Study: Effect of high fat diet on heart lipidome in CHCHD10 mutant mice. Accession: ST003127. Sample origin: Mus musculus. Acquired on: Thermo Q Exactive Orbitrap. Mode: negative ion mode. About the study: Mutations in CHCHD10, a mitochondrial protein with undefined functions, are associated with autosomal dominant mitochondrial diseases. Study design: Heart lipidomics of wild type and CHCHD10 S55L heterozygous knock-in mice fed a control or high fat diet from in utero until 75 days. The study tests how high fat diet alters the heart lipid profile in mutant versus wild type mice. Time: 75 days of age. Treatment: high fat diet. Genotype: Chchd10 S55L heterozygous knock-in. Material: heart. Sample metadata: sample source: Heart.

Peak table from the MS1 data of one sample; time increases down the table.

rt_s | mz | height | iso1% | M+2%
1350 | 1369.917 | 1.2e5 | 78 | 51
1350 | 763.603 | 1.0e5 | 61 | -
1350 | 988.773 | 7.8e4 | 70 | -
1350 | 817.650 | 5.4e4 | - | -
1350 | 774.628 | 4.7e4 | - | -
1350 | 313.165 | 4.7e4 | - | -
1350 | 1063.792 | 4.5e4 | 77 | 101
1351 | 1493.944 | 5.4e5 | 103 | -
1351 | 1443.930 | 2.6e5 | 94 | -
1351 | 634.612 | 2.3e5 | 47 | -
1351 | 759.759 | 1.4e5 | 73 | -
1351 | 1417.917 | 8.7e4 | - | -
1351 | 1056.802 | 8.5e4 | 82 | -
1351 | 696.992 | 6.3e4 | - | -
1352 | 1532.935 | 1.1e5 | - | -
1352 | 1127.811 | 1.1e5 | 57 | 36
1353 | 453.287 | 1.3e5 | 25 | -
1353 | 689.005 | 1.1e5 | - | -
1353 | 407.282 | 7.2e4 | - | -
1355 | 293.176 | 4.8e5 | - | -
1355 | 779.598 | 3.3e5 | 72 | -
1355 | 1266.985 | 1.4e5 | - | -
1355 | 875.844 | 1.1e5 | - | -
1355 | 735.479 | 1.0e5 | 92 | -
1355 | 664.624 | 1.0e5 | - | -
1356 | 1448.722 | 4.3e5 | 114 | -
1356 | 665.621 | 2.6e5 | - | -
1356 | 1485.911 | 1.5e5 | 116 | 98
1356 | 362.119 | 1.4e5 | - | -
1356 | 1546.878 | 1.2e5 | 94 | -
1356 | 1475.421 | 1.1e5 | - | -
1357 | 361.994 | 5.6e5 | - | -
1357 | 362.245 | 5.6e5 | - | -
1357 | 1446.556 | 1.6e5 | 128 | 71
1357 | 1432.937 | 1.2e5 | - | -
1357 | 1405.907 | 9.7e4 | - | -
1358 | 1105.190 | 5.7e5 | 141 | -
1358 | 1448.206 | 5.1e5 | 97 | 48
1358 | 1449.420 | 2.6e5 | 82 | 49
1358 | 1418.917 | 1.4e5 | - | -
1358 | 361.872 | 1.1e5 | 45 | -
1358 | 361.742 | 5.5e4 | - | -
1359 | 736.486 | 3.7e5 | 95 | -
1359 | 1390.882 | 1.0e5 | - | -
1359 | 748.486 | 9.3e4 | - | -
1359 | 367.263 | 4.6e4 | - | -
1360 | 849.469 | 1.4e5 | 50 | -
1360 | 749.490 | 1.1e5 | - | -
1360 | 695.466 | 8.7e4 | 28 | -
1360 | 1548.894 | 6.4e4 | - | -
1361 | 720.651 | 1.6e5 | 52 | -
1361 | 1404.904 | 6.2e4 | - | -
1363 | 683.638 | 1.4e5 | 24 | -
1363 | 233.155 | 1.3e5 | - | -
1363 | 1032.802 | 7.5e4 | - | -
1363 | 1048.798 | 6.5e4 | - | -
1364 | 648.627 | 3.1e5 | 52 | -
1364 | 474.285 | 8.4e4 | - | -
1364 | 1533.931 | 7.5e4 | - | -
1364 | 636.878 | 7.2e4 | - | -
1364 | 1065.993 | 6.4e4 | - | -
1364 | 632.938 | 6.3e4 | - | -
1364 | 610.561 | 6.3e4 | - | -
1364 | 1409.950 | 6.2e4 | - | -
1365 | 684.606 | 3.8e5 | 46 | 34
1365 | 652.624 | 3.0e5 | 46 | -
1365 | 1461.977 | 2.8e5 | 107 | -
1365 | 1366.978 | 1.9e5 | - | -
1365 | 832.606 | 1.4e5 | - | -
1365 | 689.006 | 1.1e5 | - | -
1365 | 726.660 | 7.9e4 | - | -
1365 | 1008.800 | 6.0e4 | - | -
1365 | 368.498 | 4.7e4 | - | -
1366 | 678.640 | 2.6e5 | 37 | -
1366 | 832.820 | 5.6e4 | - | -
1366 | 461.293 | 4.9e4 | - | -
1367 | 1013.778 | 2.4e5 | 52 | 18
1367 | 1039.794 | 1.7e5 | 93 | 47
1367 | 581.526 | 1.3e5 | - | -
1367 | 481.332 | 9.8e4 | - | -
1367 | 821.563 | 5.7e4 | - | -
1367 | 857.474 | 5.6e4 | - | -
1367 | 341.195 | 4.3e4 | - | -
1368 | 362.498 | 2.4e5 | - | -
1368 | 221.155 | 1.1e5 | - | -
1368 | 253.144 | 5.6e4 | - | -
1370 | 1450.790 | 5.1e5 | 50 | -
1370 | 236.105 | 1.4e5 | - | -
1370 | 1448.522 | 1.1e5 | 91 | -
1370 | 1488.931 | 8.4e4 | 103 | -
1370 | 407.281 | 7.8e4 | - | -
1370 | 362.623 | 6.5e4 | - | -
1370 | 766.693 | 4.7e4 | - | -
1371 | 1451.171 | 5.2e5 | 58 | -
1371 | 1451.131 | 4.0e5 | - | -
1371 | 1455.978 | 2.4e5 | 84 | -
1371 | 362.749 | 2.3e5 | - | -
1371 | 1451.226 | 2.0e5 | 51 | -
1371 | 602.891 | 7.8e4 | - | -
1371 | 1549.901 | 6.8e4 | - | -
